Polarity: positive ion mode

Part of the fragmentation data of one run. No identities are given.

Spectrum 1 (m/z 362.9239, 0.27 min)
226.9531|999, 316.8731|532, 266.8938|429, 216.9193|320, 226.8893|307,
294.9400|282, 294.8822|275, 284.8813|263, 329.9399|218, 316.0990|211,
275.9641|199, 307.2726|199, 236.9220|192, 305.9485|186

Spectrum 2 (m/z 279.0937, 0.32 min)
279.0957|999, 201.0440|113, 202.0516|101, 219.0573|95, 219.0759|49,
205.0166|35, 220.0572|32, 221.1271|28, 232.9192|26, 247.9738|26,
221.1111|24, 239.9807|24, 277.1631|23, 200.0001|22

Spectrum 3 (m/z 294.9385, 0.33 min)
226.9519|999, 203.1083|456, 227.9534|353, 197.1140|319, 226.9837|293,
222.9976|258, 277.1809|258, 279.0727|224, 293.1655|224, 211.1133|215,
221.1203|215, 246.9673|207, 251.2388|198, 250.1554|190

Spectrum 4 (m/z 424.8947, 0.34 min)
288.9238|999, 239.1508|537, 220.9472|252, 220.9336|237, 195.1220|184,
331.9168|177, 195.1180|129, 324.3227|103, 221.1371|101, 288.9574|96,
375.0717|83, 196.1438|79, 254.0662|77, 368.1460|77

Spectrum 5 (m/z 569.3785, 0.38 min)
226.9503|999, 569.3868|873, 300.8994|163, 430.9109|156, 362.9211|133,
426.9163|129, 451.9738|124, 345.1230|122, 421.8712|122, 376.9259|119,
436.8672|119, 238.9105|117, 220.9334|110, 227.9525|108

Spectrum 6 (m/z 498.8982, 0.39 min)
226.9509|999, 292.9716|143, 283.1792|128, 288.9239|106, 308.8924|94,
227.0049|87, 236.9622|82, 368.9130|75, 294.9415|73, 308.9144|73,
283.1959|70, 284.2660|70, 430.8545|68, 266.8978|60

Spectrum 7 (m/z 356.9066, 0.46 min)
220.9373|999, 288.9225|460, 220.9655|260, 287.8585|205, 303.3081|205,
241.9721|186, 214.9630|172, 271.1283|172, 324.3277|153, 339.2727|153,
340.3648|135, 197.8863|130, 221.1134|130, 224.0825|130

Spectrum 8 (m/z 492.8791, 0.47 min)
288.9234|999, 226.9527|368, 356.9250|306, 379.8742|147, 422.9319|136,
318.8706|133, 491.3625|122, 490.8232|116, 491.3312|116, 240.9184|113,
273.1131|102, 262.9212|99, 213.1221|96, 434.9223|96

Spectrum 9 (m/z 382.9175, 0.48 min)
333.0477|999, 286.9283|556, 247.9593|342, 331.9226|292, 288.9224|286,
314.9193|275, 246.9433|264, 315.2531|253, 355.9277|202, 380.1853|191,
195.1225|185, 286.9606|185, 207.8740|180, 206.0857|168

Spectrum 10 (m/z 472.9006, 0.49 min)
200.9515|999, 226.9513|323, 470.3364|264, 294.9177|225, 336.9111|209,
275.8969|159, 266.9375|156, 272.9113|134, 301.8077|134, 402.9010|122,
334.9199|114, 413.2665|106, 317.8815|97, 386.9308|97

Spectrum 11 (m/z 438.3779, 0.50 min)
239.1505|999, 232.9069|275, 240.1516|161, 301.2009|153, 300.8860|128,
254.8994|120, 236.9749|110, 195.1207|106, 244.9493|106, 381.9462|106,
304.9608|104, 268.9733|98, 413.8617|88, 211.0510|77

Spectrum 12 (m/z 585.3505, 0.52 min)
226.9506|999, 242.9359|310, 382.9196|302, 242.9297|291, 362.9203|284,
246.9418|273, 383.9283|221, 284.9540|214, 452.8472|203, 474.8860|203,
300.9011|184, 288.9190|181, 310.9070|170, 330.9027|170

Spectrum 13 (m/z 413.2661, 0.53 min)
413.2661|999, 301.1383|439, 200.9467|357, 288.9194|284, 325.9731|254,
411.2018|202, 222.9188|198, 301.8867|168, 284.1074|155, 351.8824|155,
236.0509|146, 195.1417|138, 308.8632|138, 377.2212|138

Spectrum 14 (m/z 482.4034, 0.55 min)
283.1782|999, 482.4050|317, 346.8771|222, 239.1528|176, 284.2210|170,
339.9533|170, 347.9315|160, 226.9445|150, 463.3512|144, 288.9258|137,
226.9553|131, 239.1704|124, 479.7220|124, 352.8097|118

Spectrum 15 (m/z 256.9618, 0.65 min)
242.1269|999, 197.1699|932, 200.9343|932, 215.0348|932, 197.1204|899,
225.1585|832, 254.2102|766, 255.0774|766, 246.9793|733, 205.1594|700,
213.0081|700, 222.1161|700, 225.0850|700, 238.2126|700

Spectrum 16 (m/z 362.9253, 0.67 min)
336.9298|999, 218.8713|479, 318.9200|431, 236.8779|372, 203.0553|272,
216.8774|186, 276.8675|169, 316.9369|152, 203.0926|121, 313.9309|117,
292.0212|114, 205.0761|110, 227.0414|110, 236.0133|110

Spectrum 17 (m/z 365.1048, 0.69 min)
365.1058|999, 336.9297|116, 319.0371|80, 205.0697|71, 318.9160|66,
275.0124|57, 324.1994|47, 216.8750|46, 232.9932|46, 203.0555|42,
245.0069|42, 244.9955|41, 250.1191|40, 336.9015|40

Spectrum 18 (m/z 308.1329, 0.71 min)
205.0690|999, 291.1220|104, 205.1392|102, 206.0733|98, 250.1169|84,
237.1906|77, 247.1597|71, 203.1275|69, 246.0900|65, 207.1468|63,
221.1316|63, 208.1699|61, 262.1275|61, 222.1572|59

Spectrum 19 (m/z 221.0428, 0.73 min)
219.0775|999, 202.1364|854, 202.0947|836, 202.1208|581, 205.1024|563,
203.0511|509, 203.0817|490, 206.1824|490, 200.0867|454, 205.1769|418,
201.1405|345, 199.0746|327, 204.0930|309, 202.0686|254

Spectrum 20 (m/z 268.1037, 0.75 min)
206.0693|999, 250.1051|932, 227.0940|485, 266.1385|462, 252.1538|358,
239.0423|343, 195.0925|291, 209.0897|276, 204.0820|253, 209.1251|253,
205.0695|239, 224.1191|231, 220.1448|224, 195.9894|216

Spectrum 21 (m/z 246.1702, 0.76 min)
246.1684|999, 201.0922|419, 226.1828|316, 202.1153|295, 199.1243|274,
201.0207|264, 231.0379|264, 244.1039|259, 200.1062|254, 197.0617|233,
202.0955|202, 200.1560|176, 226.1035|176, 209.1185|166

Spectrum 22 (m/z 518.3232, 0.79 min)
518.3196|999, 221.0237|377, 205.0663|369, 221.0196|276, 220.0949|231,
337.2243|227, 506.0034|198, 503.3398|194, 335.2259|190, 500.3309|190,
437.1936|186, 516.3553|186, 205.0836|183, 335.2899|179

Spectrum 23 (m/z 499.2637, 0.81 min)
497.2648|999, 497.2930|352, 283.1736|238, 304.1195|101, 497.3168|92,
205.0795|83, 373.1750|83, 205.0673|80, 497.3909|80, 317.0905|71,
220.1062|69, 497.3666|68, 226.9514|64, 249.8940|62

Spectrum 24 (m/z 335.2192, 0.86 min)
335.2185|999, 333.2048|239, 301.2009|91, 200.0391|63, 332.3213|63,
230.9865|56, 208.8772|54, 223.0845|52, 314.8646|52, 198.1060|51,
216.8547|51, 268.0493|49, 312.2380|49, 320.3070|49

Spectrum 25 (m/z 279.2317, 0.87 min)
279.2338|999, 223.1677|445, 201.0460|432, 221.0195|336, 209.1557|297,
261.2227|297, 195.1367|276, 219.0585|268, 221.0310|185, 223.0732|157,
250.1772|157, 210.1602|113, 217.1942|103, 195.1531|95

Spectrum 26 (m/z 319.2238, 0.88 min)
319.2252|999, 300.2906|985, 282.2815|796, 317.2086|584, 301.2136|441,
270.2778|260, 283.2848|215, 300.2534|163, 254.2907|157, 265.2565|140,
216.9065|112, 204.0886|103, 212.2715|103, 216.9584|100

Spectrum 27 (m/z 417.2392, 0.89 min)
263.2377|999, 245.2233|415, 246.2329|342, 377.3438|337, 359.1856|253,
341.2125|247, 415.2872|236, 373.2980|219, 315.2260|213, 210.1091|202,
346.7830|202, 415.3492|202, 399.8862|196, 237.1529|191

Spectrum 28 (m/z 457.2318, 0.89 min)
457.2344|999, 455.2201|152, 407.2990|47, 407.2880|41, 243.1363|38,
225.1290|37, 440.3049|35, 203.1092|33, 319.2100|32, 439.2833|31,
322.8902|29, 411.2834|29, 441.2053|29, 437.2193|29

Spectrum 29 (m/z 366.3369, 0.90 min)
307.2636|999, 366.3378|796, 308.2645|127, 198.9037|39, 364.2505|37,
351.2272|33, 249.1533|30, 309.2615|29, 270.9493|27, 278.8758|27,
233.9319|25, 346.8914|24, 263.0999|22, 203.0381|21

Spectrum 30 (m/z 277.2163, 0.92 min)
277.2151|999, 219.0581|645, 201.0484|369, 202.0434|307, 195.1361|266,
201.1623|210, 209.1526|205, 241.1893|169, 219.0786|164, 196.1480|159,
243.2119|159, 249.2337|159, 218.1664|154, 221.1544|154

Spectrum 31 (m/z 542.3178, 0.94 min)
542.3224|999, 483.2477|311, 484.2520|100, 337.2731|54, 483.2918|26,
485.2518|17, 338.2744|10, 480.2987|8, 439.2301|7, 337.2975|6,
484.3167|6

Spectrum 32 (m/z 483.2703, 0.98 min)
483.2734|999, 481.2754|410, 283.1752|214, 481.2456|82, 283.1561|41,
480.3507|40, 284.1743|38, 481.3409|36, 426.7902|31, 431.3534|29,
422.2556|26, 301.1265|24, 198.1232|23, 207.0758|23

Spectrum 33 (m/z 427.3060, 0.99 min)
407.2957|999, 409.3083|824, 425.3058|803, 408.2993|413, 283.1678|398,
409.3250|395, 425.3576|374, 409.3317|369, 226.9459|282, 366.2914|275,
301.1800|248, 285.1864|238, 248.1572|222, 425.2731|217

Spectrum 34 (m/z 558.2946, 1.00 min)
558.2898|999, 558.3016|989, 499.2127|412, 226.9508|187, 556.3621|162,
511.2760|160, 371.2327|158, 443.2985|135, 501.3264|133, 555.8095|127,
205.0605|119, 288.9242|119, 502.3218|107, 242.9255|105

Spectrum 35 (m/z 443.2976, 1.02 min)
443.3018|999, 425.3027|112, 426.3081|72, 301.1779|69, 407.2912|54,
425.3306|49, 409.3116|42, 427.3167|41, 425.3380|37, 379.3045|37,
205.0872|36, 441.2941|36, 249.2228|34, 241.1603|25

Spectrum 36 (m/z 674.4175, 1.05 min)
674.4260|999, 246.0909|958, 638.3985|839, 202.1003|714, 201.0951|695,
594.4131|497, 594.4073|473, 612.4168|248, 576.4031|224, 630.4522|191,
639.4062|188, 247.0987|186, 396.3055|182, 612.4237|180

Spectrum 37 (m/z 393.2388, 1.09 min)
375.3049|999, 377.3190|604, 195.1205|516, 209.1342|325, 249.1604|299,
391.2821|295, 196.1265|248, 323.1929|220, 305.2303|155, 375.3416|151,
324.2023|137, 391.3663|133, 235.1432|115, 198.9554|113

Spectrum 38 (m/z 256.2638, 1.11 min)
256.2637|999, 202.0816|9, 214.9271|8, 221.1749|8, 240.2393|8,
241.1489|8, 229.1331|8, 217.9087|7, 218.0307|7, 222.1526|6,
201.2056|6, 237.9173|6, 254.1711|6, 252.9791|5

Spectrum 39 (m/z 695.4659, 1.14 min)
325.2104|999, 226.9520|599, 468.3155|455, 467.3237|393, 250.1766|369,
325.2678|323, 597.4882|264, 266.1854|233, 598.4954|222, 217.9234|194,
450.3051|194, 692.3599|194, 283.2669|171, 693.5005|171

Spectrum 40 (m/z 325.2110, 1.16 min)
325.2122|999, 323.2528|93, 305.2489|15, 308.1588|11, 284.8898|11,
225.0390|10, 254.0979|10, 291.2866|10, 257.1573|10, 281.1248|10,
308.2985|9, 323.3360|9, 234.0560|8, 306.2618|8

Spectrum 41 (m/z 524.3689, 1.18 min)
524.3732|999, 467.3132|366, 469.3292|189, 468.3140|95, 522.3577|80,
327.2046|65, 506.3582|41, 485.3275|39, 522.6098|38, 521.3428|33,
507.3588|29, 377.3193|26, 327.2195|25, 221.1134|23

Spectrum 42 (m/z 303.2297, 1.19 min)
267.1978|999, 271.2316|874, 275.2144|874, 195.0968|843, 197.1312|843,
285.1844|812, 272.1046|781, 267.2679|656, 267.1728|593, 301.1053|593,
294.1229|500, 204.8438|219, 209.9383|219

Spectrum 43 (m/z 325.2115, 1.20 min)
325.2117|999, 323.2554|298, 305.2463|60, 305.2585|25, 323.3027|24,
306.2491|21, 323.2973|17, 305.2313|14, 271.2493|13, 209.9915|12,
305.3062|12, 203.1057|11, 307.2646|11, 222.9793|11

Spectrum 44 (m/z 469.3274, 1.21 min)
469.3282|999, 467.3146|293, 283.1733|118, 467.4170|65, 453.3352|57,
451.3179|55, 451.3138|55, 466.4024|52, 467.3960|47, 454.3345|44,
466.4192|28, 467.1407|26, 227.1450|22, 467.3402|21

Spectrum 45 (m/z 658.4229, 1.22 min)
246.0903|999, 658.4263|432, 202.1031|399, 201.0922|175, 614.4373|109,
247.0896|79, 615.4320|68, 596.4393|66, 203.1046|63, 596.4302|57,
523.1526|55, 248.0853|45, 614.4567|43, 377.3162|40

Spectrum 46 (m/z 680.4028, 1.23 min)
680.4055|999, 205.0650|268, 663.4556|253, 206.0751|240, 664.4500|126,
325.2072|106, 377.3224|93, 495.2696|90, 439.2107|87, 618.4325|81,
545.1505|77, 551.3420|76, 226.9476|66, 206.0923|64

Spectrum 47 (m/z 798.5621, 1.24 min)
780.5538|999, 798.5624|633, 781.5567|449, 782.5599|128, 780.6688|25,
781.6354|25

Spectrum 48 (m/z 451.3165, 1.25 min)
451.3194|999, 449.2946|163, 239.1523|36, 325.2154|18, 286.9270|13,
445.2208|10, 449.2588|9, 448.2986|9, 425.9566|9, 269.2185|8,
323.9391|7, 431.3382|7, 259.2062|7, 270.3248|7

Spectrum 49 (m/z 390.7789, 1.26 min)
375.2993|999, 325.2139|748, 305.2261|639, 390.7802|576, 267.1769|534,
227.1413|530, 251.1823|514, 209.1325|507, 195.1230|423, 234.1398|356,
197.1306|345, 239.1445|316, 235.1439|307, 223.1430|303

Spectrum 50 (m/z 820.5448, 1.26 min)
820.5427|999, 637.4817|977, 638.4815|548, 761.4721|308, 301.2085|106,
639.4823|82, 638.5131|80, 762.4758|79, 637.5416|75, 597.4854|65,
636.4805|63, 437.1894|45, 637.5675|41, 761.5664|41

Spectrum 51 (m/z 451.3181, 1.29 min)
451.3222|999, 449.2853|277, 239.1492|208, 449.2639|132, 382.3010|47,
301.2096|44, 377.3223|38, 449.1736|37, 227.1221|32, 449.3734|32,
269.1852|31, 391.2911|31, 449.3306|31, 222.1458|30

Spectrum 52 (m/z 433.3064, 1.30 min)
433.3070|999, 226.9545|155, 211.0257|128, 301.2116|122, 305.1404|80,
395.3383|52, 415.2573|49, 415.2774|49, 413.3316|39, 415.2980|37,
431.3071|33, 271.9531|31, 301.2343|30, 357.1445|30

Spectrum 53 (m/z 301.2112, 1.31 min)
284.2966|999, 301.2101|683, 285.3033|237, 202.9794|210, 203.1995|184,
265.2397|168, 285.3266|163, 210.8887|158, 272.9512|158, 198.0349|152,
222.1435|147, 225.1631|147, 259.0189|147, 266.2303|147

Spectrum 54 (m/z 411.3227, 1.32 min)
411.3239|999, 393.3208|672, 409.3097|572, 267.1754|435, 395.3372|316,
287.1979|313, 391.2968|308, 249.1659|300, 377.3145|294, 269.1892|267,
283.2429|211, 195.1284|208, 266.1670|208, 197.1335|192

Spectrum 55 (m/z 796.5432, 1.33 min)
796.5518|999, 780.5566|316, 781.5505|86, 226.9537|50, 794.5623|46,
613.4908|35, 794.5862|35, 781.5857|32, 288.9213|29, 780.6107|26,
534.3175|19, 781.0856|18, 200.9493|16, 614.4897|16

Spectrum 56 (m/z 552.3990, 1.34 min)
552.3976|999, 226.9467|138, 550.6316|71, 550.6200|58, 288.9242|43,
220.9473|42, 399.9152|41, 330.8449|39, 294.9370|37, 399.7947|37,
285.7987|34, 346.9084|33, 254.9761|32, 362.9305|32

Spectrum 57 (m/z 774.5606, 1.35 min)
756.5567|999, 774.5611|579, 757.5596|518, 226.9509|235, 758.5799|156,
756.6165|85, 758.5410|85, 758.6007|69, 236.1490|61, 242.9255|52,
498.3763|48, 285.0103|38, 371.0982|38, 437.2075|37

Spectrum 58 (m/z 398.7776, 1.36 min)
262.9244|999, 277.2137|978, 313.2514|947, 303.9302|600, 199.1058|578,
271.2377|578, 328.3242|578, 226.1695|568, 204.9175|558, 396.3312|558,
329.2451|505, 228.1506|442, 329.2908|431, 339.2384|431

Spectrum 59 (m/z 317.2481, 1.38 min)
317.2460|999, 315.2299|126, 242.1126|62, 214.9832|60, 265.1649|52,
216.1767|50, 203.1035|47, 222.9245|47, 195.1224|45, 234.9632|44,
263.2390|44, 217.0170|42, 242.9518|42, 248.9776|42

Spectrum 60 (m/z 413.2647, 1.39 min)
413.2676|999, 411.3158|123, 411.3322|121, 377.3192|107, 395.3349|98,
301.1376|92, 269.1840|74, 397.3494|71, 287.1960|65, 287.1999|53,
397.3019|49, 394.3438|48, 302.1474|43, 201.1642|42

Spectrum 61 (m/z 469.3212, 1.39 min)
283.1718|999, 413.2612|879, 467.3080|710, 226.9477|404, 446.7980|273,
262.9138|262, 467.2740|262, 335.0788|224, 216.9246|197, 342.9453|197,
448.8886|197, 232.8772|191, 286.8879|191, 412.3210|191

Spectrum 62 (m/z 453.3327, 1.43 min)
453.3341|999, 451.3207|706, 239.1491|496, 240.1525|180, 226.9500|154,
260.9295|103, 325.2120|97, 451.2404|82, 232.9086|80, 246.9483|72,
451.1855|68, 393.1890|63, 196.0258|54, 318.9960|54

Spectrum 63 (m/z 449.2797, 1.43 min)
377.3195|999, 378.3225|385, 449.2774|166, 246.9439|153, 239.1433|130,
447.2853|105, 433.2988|100, 362.9316|96, 433.3133|87, 218.9177|85,
362.8792|82, 379.3261|69, 225.1102|66, 275.2169|62

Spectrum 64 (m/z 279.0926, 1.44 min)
279.0961|999, 219.0608|195, 201.0454|166, 236.0404|53, 220.0594|47,
239.9689|43, 197.0796|39, 202.9857|39, 219.0446|39, 196.0108|34,
270.0178|33, 245.1375|31, 219.0310|29, 216.0957|28

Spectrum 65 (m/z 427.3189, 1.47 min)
427.3202|999, 411.3363|199, 411.3196|126, 409.3102|123, 220.9362|121,
331.9215|115, 226.9505|110, 425.3175|85, 357.1379|74, 288.9243|58,
223.1448|47, 198.1439|46, 299.2333|45, 294.8742|43

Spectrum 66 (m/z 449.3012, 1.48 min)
449.3031|999, 239.1458|217, 242.9280|165, 208.9537|118, 391.2109|112,
377.3104|110, 392.2363|78, 294.9531|68, 210.9554|66, 272.1147|66,
227.0067|64, 321.2583|64, 335.9733|64, 434.3797|64

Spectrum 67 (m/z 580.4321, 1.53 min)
580.4332|999, 267.9237|31, 562.4288|25, 226.9525|20, 329.2364|17,
562.4485|16, 288.9230|16, 379.3399|15, 465.2297|11, 272.9378|11,
398.3708|10, 200.9497|10, 283.2579|10, 372.8872|10

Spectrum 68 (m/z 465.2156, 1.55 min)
283.1750|999, 288.9255|721, 262.9160|547, 329.2376|504, 239.1430|469,
303.9329|469, 397.3097|417, 404.9096|382, 398.2275|356, 291.0719|295,
330.9070|295, 361.9659|295, 405.8500|295, 301.8464|287

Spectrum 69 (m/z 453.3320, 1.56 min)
453.3319|999, 239.1490|195, 451.3214|86, 288.9224|33, 260.9136|29,
371.1666|29, 260.9231|29, 393.0997|28, 420.8694|26, 329.2395|25,
205.0642|22, 240.1482|22, 451.2783|21, 438.3321|21

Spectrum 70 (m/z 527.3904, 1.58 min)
527.3943|999, 327.2023|370, 469.3210|176, 328.1939|153, 198.9574|142,
525.2910|112, 328.2069|98, 322.8784|95, 332.9454|87, 467.2910|82,
469.3711|77, 467.7985|72, 462.1953|68, 509.4022|67

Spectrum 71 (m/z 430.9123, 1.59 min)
226.9507|999, 429.3351|639, 289.2182|162, 271.2105|151, 395.3339|151,
294.8741|134, 341.2435|117, 412.3303|102, 395.3167|101, 200.9529|91,
393.3172|89, 414.2892|89, 305.9012|84, 290.8963|78

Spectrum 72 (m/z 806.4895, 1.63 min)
208.0002|999, 806.4955|839, 763.4205|622, 226.9547|173, 764.4297|166,
803.5864|155, 208.0137|150, 461.2021|137, 599.4987|135, 621.4935|133,
785.5797|118, 575.5047|115, 763.4783|109, 785.5972|106

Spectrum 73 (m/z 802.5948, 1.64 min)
784.5898|999, 785.5884|491, 600.5114|423, 799.5599|378, 207.9988|361,
599.5108|357, 799.5710|355, 800.5843|264, 575.5074|246, 757.4209|244,
226.9490|221, 523.1741|175, 800.5630|159, 461.2086|147

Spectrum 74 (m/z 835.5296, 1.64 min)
575.5031|999, 576.5134|482, 226.9541|159, 741.4416|147, 461.2071|112,
741.4149|88, 401.2955|85, 575.5644|84, 763.4298|83, 337.2881|74,
719.4709|70, 462.1930|67, 833.6274|57, 222.9800|56

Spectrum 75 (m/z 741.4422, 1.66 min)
741.4450|999, 461.2046|896, 462.2064|209, 225.1267|48, 461.2691|39,
462.2353|37, 441.2983|30, 463.2118|20, 739.4917|18

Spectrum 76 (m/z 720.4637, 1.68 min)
720.4660|999, 621.4891|305, 599.5037|208, 600.4991|163, 622.4918|128,
263.2392|110, 439.2166|75, 601.5111|63, 623.4933|50, 457.2276|47,
602.5145|38, 337.2779|32, 622.5362|30, 602.5380|29

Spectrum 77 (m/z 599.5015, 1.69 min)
599.5056|999, 226.9540|349, 415.2519|245, 255.2326|147, 327.2482|145,
517.3192|142, 543.3302|121, 523.2411|98, 386.3077|95, 461.2160|93,
369.2129|90, 220.9313|85, 292.7986|85, 581.8965|83

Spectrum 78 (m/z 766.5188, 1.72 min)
766.5234|999, 575.5025|45, 576.5219|24, 575.5244|22, 763.4337|22,
577.5095|20, 461.2076|19, 578.5135|19, 461.2267|16, 750.5499|14,
763.5366|14, 226.9492|14, 764.3987|12, 764.4338|12

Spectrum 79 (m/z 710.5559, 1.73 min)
599.5024|999, 600.5052|156, 276.2686|150, 710.5555|99, 263.2333|88,
697.4728|75, 337.2747|71, 245.2270|59, 226.9511|46, 417.2413|45,
599.5861|34, 277.2707|30, 530.4914|23, 530.5056|22

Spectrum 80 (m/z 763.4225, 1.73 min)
575.5043|999, 576.5058|903, 577.5126|190, 761.5217|174, 760.5184|142,
313.2728|64, 239.2372|63, 337.2742|62, 350.2656|58, 263.2361|53,
351.2723|34, 578.5128|26, 314.2750|24, 575.5648|23

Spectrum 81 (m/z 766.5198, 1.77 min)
766.5209|999, 577.5153|54, 226.9580|36, 763.5161|35, 578.5141|32,
575.4980|30, 750.5626|19, 764.5327|18, 763.5510|17, 764.4342|16,
616.2297|14, 352.2750|13, 378.8584|11, 235.9286|10

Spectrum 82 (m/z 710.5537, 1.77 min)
599.5042|999, 710.5601|328, 276.2707|313, 263.2412|137, 600.5036|135,
245.2329|101, 226.9533|89, 394.8992|88, 530.4942|88, 226.9631|86,
277.2701|83, 337.2787|80, 421.3364|53, 548.5057|53

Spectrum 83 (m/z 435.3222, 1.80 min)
435.3221|999, 433.3064|244, 305.1407|99, 239.1524|81, 301.2115|48,
405.8691|39, 230.9596|34, 232.8965|32, 323.1447|32, 340.9325|32,
322.8883|30, 221.9337|29, 232.9075|27, 306.1457|27

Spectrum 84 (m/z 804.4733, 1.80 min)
717.4481|999, 804.4824|506, 718.4474|410, 461.2005|300, 437.1971|126,
738.5510|109, 437.2096|108, 393.2783|100, 739.4200|100, 226.9562|95,
802.5668|83, 717.4994|69, 802.5427|66, 719.4442|61

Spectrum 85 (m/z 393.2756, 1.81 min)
375.3037|999, 195.1211|490, 195.1293|470, 393.2810|379, 249.1636|326,
376.3116|313, 196.1271|185, 305.2252|176, 267.1759|168, 198.9561|141,
376.3248|141, 253.1971|139, 256.9719|132, 251.1743|115

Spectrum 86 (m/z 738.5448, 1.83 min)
738.5478|999, 226.9501|228, 461.2008|125, 597.4821|110, 598.4913|79,
461.2196|49, 263.2390|45, 539.2323|35, 437.2065|34, 226.9663|31,
736.5540|31, 735.5363|30, 242.9286|28, 573.5040|27

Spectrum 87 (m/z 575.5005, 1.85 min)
575.5042|999, 226.9463|95, 437.3899|66, 461.2548|63, 471.7806|62,
245.1519|57, 336.8046|57, 413.3038|56, 277.2141|54, 226.9652|52,
394.3099|52, 437.2047|50, 323.2589|49, 573.2804|47

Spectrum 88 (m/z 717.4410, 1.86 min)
717.4451|999, 461.2035|408, 437.1997|237, 462.2041|134, 462.2111|122,
438.2050|91, 601.5173|61, 600.5017|50, 599.5001|48, 226.9524|45,
599.5132|38, 602.5143|29, 602.5302|26, 437.2768|22

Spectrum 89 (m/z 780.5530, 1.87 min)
780.5527|999, 739.4273|145, 733.4083|56, 226.9480|52, 207.9972|49,
437.1992|37, 575.4971|33, 734.4149|27, 461.1996|25, 740.4290|21,
575.5209|18, 523.1558|17, 739.4722|17, 577.4995|15

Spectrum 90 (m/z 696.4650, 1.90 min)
696.4686|999, 597.4759|296, 597.5002|266, 575.4911|239, 575.5084|210,
576.5011|160, 226.9547|158, 598.4845|142, 263.2346|108, 578.5049|91,
424.8886|83, 561.8003|65, 321.2705|50, 433.2290|44

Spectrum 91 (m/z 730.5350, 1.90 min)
730.5375|999, 226.9528|94, 276.2676|31, 391.9622|20, 439.2149|19,
362.9173|19, 427.8892|18, 512.8113|17, 216.9219|17, 597.8220|15,
198.9628|15, 606.1035|14, 728.3965|14, 335.1718|14
